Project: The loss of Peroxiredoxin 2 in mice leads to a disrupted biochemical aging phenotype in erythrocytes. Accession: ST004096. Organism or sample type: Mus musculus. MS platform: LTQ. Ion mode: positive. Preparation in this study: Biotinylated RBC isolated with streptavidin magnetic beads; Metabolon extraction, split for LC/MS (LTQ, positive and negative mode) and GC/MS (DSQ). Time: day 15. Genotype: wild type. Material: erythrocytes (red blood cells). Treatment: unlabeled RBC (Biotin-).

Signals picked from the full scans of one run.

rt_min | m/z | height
0.79 | 369.3 | 2.9e4
0.79 | 274.2 | 6.8e3
0.80 | 252.1 | 3.0e4
0.80 | 144.2 | 2.4e4
0.80 | 268.1 | 2.3e4
0.80 | 296.1 | 1.4e4
0.80 | 686.1 | 1.2e4
0.80 | 254.5 | 8.8e3
0.80 | 688.1 | 6.5e3
0.80 | 475.1 | 6.7e3
0.81 | 345.1 | 1.0e4
0.81 | 411.1 | 8.1e3
0.83 | 246.1 | 4.6e4
0.83 | 346.1 | 1.4e4
0.83 | 430.9 | 3.8e4
0.84 | 175.1 | 3.0e4
0.84 | 335.1 | 2.6e4
0.84 | 269.1 | 2.3e4
0.85 | 292.0 | 2.2e4
0.85 | 308.9 | 2.0e4
0.85 | 330.0 | 1.2e4
0.85 | 314.1 | 1.1e4
0.87 | 198.1 | 4.7e4
0.88 | 301.1 | 8.2e3
0.89 | 577.9 | 1.7e4
0.89 | 336.1 | 1.1e4
0.89 | 278.0 | 5.1e4
0.90 | 245.1 | 1.2e4
0.90 | 294.1 | 6.7e3
0.91 | 248.1 | 3.2e4
0.92 | 249.1 | 2.0e4
0.94 | 329.2 | 6.4e3
0.95 | 391.0 | 1.6e4
0.95 | 276.1 | 6.9e3
0.95 | 274.1 | 7.1e3
0.96 | 121.1 | 1.7e4
0.96 | 277.1 | 1.6e4
0.97 | 231.1 | 2.7e4
0.98 | 428.0 | 3.7e4
0.98 | 216.2 | 9.2e3
0.99 | 526.9 | 2.6e4
0.99 | 162.1 | 1.9e4
0.99 | 224.1 | 1.6e4
0.99 | 411.2 | 8.3e3
0.99 | 240.1 | 7.6e3
1.00 | 219.1 | 6.3e4
1.00 | 484.3 | 4.6e4
1.00 | 218.1 | 1.1e4
1.01 | 133.1 | 3.8e4
1.01 | 260.1 | 6.5e3
1.01 | 244.1 | 9.0e3
1.02 | 186.1 | 3.2e4
1.02 | 139.1 | 1.6e4
1.03 | 130.1 | 3.7e4
1.04 | 527.9 | 8.0e3
1.05 | 407.2 | 2.8e4
1.06 | 394.4 | 3.9e4
1.06 | 487.1 | 6.8e3
1.07 | 164.1 | 1.0e4
1.08 | 535.2 | 1.8e4
1.08 | 230.1 | 1.4e4
1.08 | 484.4 | 1.4e4
1.08 | 337.0 | 6.6e3
1.08 | 337.9 | 1.7e4
1.08 | 323.4 | 1.2e4
1.08 | 383.3 | 1.2e4
1.08 | 596.6 | 1.1e4
1.08 | 392.0 | 8.7e3
1.08 | 367.8 | 7.8e3
1.09 | 563.8 | 4.1e4
1.09 | 192.1 | 2.9e4
1.09 | 256.2 | 2.9e4
1.09 | 158.2 | 1.7e4
1.09 | 356.9 | 1.5e4
1.09 | 271.1 | 1.2e4
1.09 | 318.0 | 1.1e4
1.09 | 447.9 | 1.0e4
1.09 | 257.1 | 1.0e4
1.09 | 356.2 | 8.6e3
1.09 | 447.1 | 8.3e3
1.09 | 452.0 | 7.4e3
1.09 | 332.1 | 6.7e3
1.10 | 694.8 | 2.0e4
1.10 | 267.2 | 1.3e4
1.10 | 370.2 | 1.1e4
1.10 | 481.9 | 8.8e3
1.10 | 359.0 | 8.5e3
1.10 | 268.2 | 8.1e3
1.10 | 386.2 | 7.2e3
1.11 | 279.9 | 2.9e4
1.11 | 222.0 | 2.4e4
1.11 | 247.1 | 2.1e4
1.11 | 124.1 | 1.8e4
1.11 | 208.1 | 1.5e4
1.11 | 399.1 | 9.9e3
1.11 | 570.8 | 8.9e3
1.11 | 221.1 | 8.5e3
1.11 | 122.2 | 7.2e3
1.11 | 253.1 | 7.2e3
1.11 | 250.1 | 6.8e3
1.11 | 398.2 | 6.4e3
1.11 | 108.2 | 1.4e4
1.11 | 236.0 | 1.1e4
1.11 | 381.9 | 9.6e3
1.11 | 286.1 | 8.5e3
1.11 | 239.1 | 8.1e3
1.11 | 252.0 | 8.1e3
1.11 | 246.2 | 7.9e3
1.12 | 321.4 | 3.7e4
1.12 | 212.2 | 2.2e4
1.12 | 296.0 | 1.9e4
1.12 | 219.2 | 1.4e4
1.12 | 579.6 | 1.4e4
1.12 | 419.0 | 1.2e4
1.12 | 266.0 | 1.1e4
1.12 | 233.4 | 1.1e4
1.12 | 464.7 | 8.2e3
1.12 | 267.8 | 8.1e3
1.12 | 402.7 | 6.8e3
1.12 | 389.8 | 6.4e3
1.12 | 212.9 | 4.0e4
1.12 | 175.1 | 3.4e4
1.12 | 546.8 | 3.2e4
1.12 | 301.7 | 3.0e4
1.12 | 303.3 | 2.4e4
1.12 | 191.0 | 1.7e4
1.12 | 510.0 | 1.3e4
1.12 | 365.1 | 1.2e4
1.12 | 321.9 | 1.1e4
1.12 | 302.4 | 1.1e4
1.12 | 543.1 | 1.1e4
1.12 | 381.1 | 9.0e3
1.12 | 265.2 | 8.2e3
1.12 | 401.4 | 7.9e3
1.12 | 578.9 | 7.1e3
1.13 | 287.0 | 1.3e4
1.13 | 254.0 | 7.9e3
1.13 | 377.2 | 6.7e3
1.13 | 360.0 | 6.4e3
1.14 | 327.3 | 7.0e3
1.15 | 229.1 | 5.4e4
1.15 | 290.2 | 1.8e4
1.15 | 734.9 | 7.6e3
1.15 | 392.0 | 1.1e4
1.15 | 372.1 | 8.3e3
1.15 | 669.1 | 6.4e3
1.16 | 393.0 | 1.4e4
1.16 | 668.0 | 7.2e3
1.16 | 445.1 | 6.8e3
1.16 | 251.1 | 2.5e4
1.16 | 330.1 | 1.5e4
1.16 | 346.2 | 8.6e3
1.16 | 378.2 | 7.7e3
1.17 | 292.2 | 4.0e4
1.17 | 443.7 | 3.5e4
1.17 | 443.0 | 1.7e4
1.17 | 656.0 | 1.2e4
1.18 | 412.2 | 1.5e4
1.18 | 273.1 | 1.1e4
1.18 | 289.1 | 1.1e4
1.19 | 223.9 | 2.0e4
1.19 | 178.1 | 1.7e4
1.19 | 214.1 | 1.2e4
1.20 | 743.9 | 1.5e4
1.21 | 233.4 | 9.4e3
1.21 | 238.1 | 7.3e3
1.21 | 428.1 | 2.4e4
1.21 | 197.0 | 2.1e4
1.21 | 259.0 | 1.1e4
1.21 | 109.2 | 1.1e4
1.22 | 234.0 | 2.4e4
1.22 | 106.2 | 6.7e3
1.23 | 243.1 | 7.5e3
1.23 | 349.0 | 2.1e4
1.23 | 332.5 | 1.5e4
1.23 | 685.9 | 8.9e3
1.24 | 411.3 | 7.8e3
1.25 | 209.9 | 4.9e4
1.25 | 383.1 | 4.8e4
1.25 | 193.1 | 1.3e4
1.25 | 212.1 | 1.2e4
1.26 | 247.1 | 1.8e4
1.26 | 382.3 | 7.4e3
1.27 | 344.2 | 2.0e4
1.27 | 352.1 | 7.3e3
1.28 | 205.1 | 2.8e4
1.28 | 366.1 | 1.5e4
1.28 | 313.0 | 1.2e4
1.28 | 291.1 | 1.1e4
1.29 | 276.1 | 3.0e4
1.29 | 206.1 | 1.2e4
1.30 | 360.2 | 4.4e4
1.30 | 237.9 | 8.9e3
1.30 | 272.1 | 7.4e3
1.30 | 267.2 | 6.4e3
1.30 | 145.1 | 4.4e4
1.30 | 290.1 | 4.0e4
1.30 | 470.1 | 2.9e4
1.30 | 235.0 | 2.1e4
1.30 | 213.1 | 1.8e4
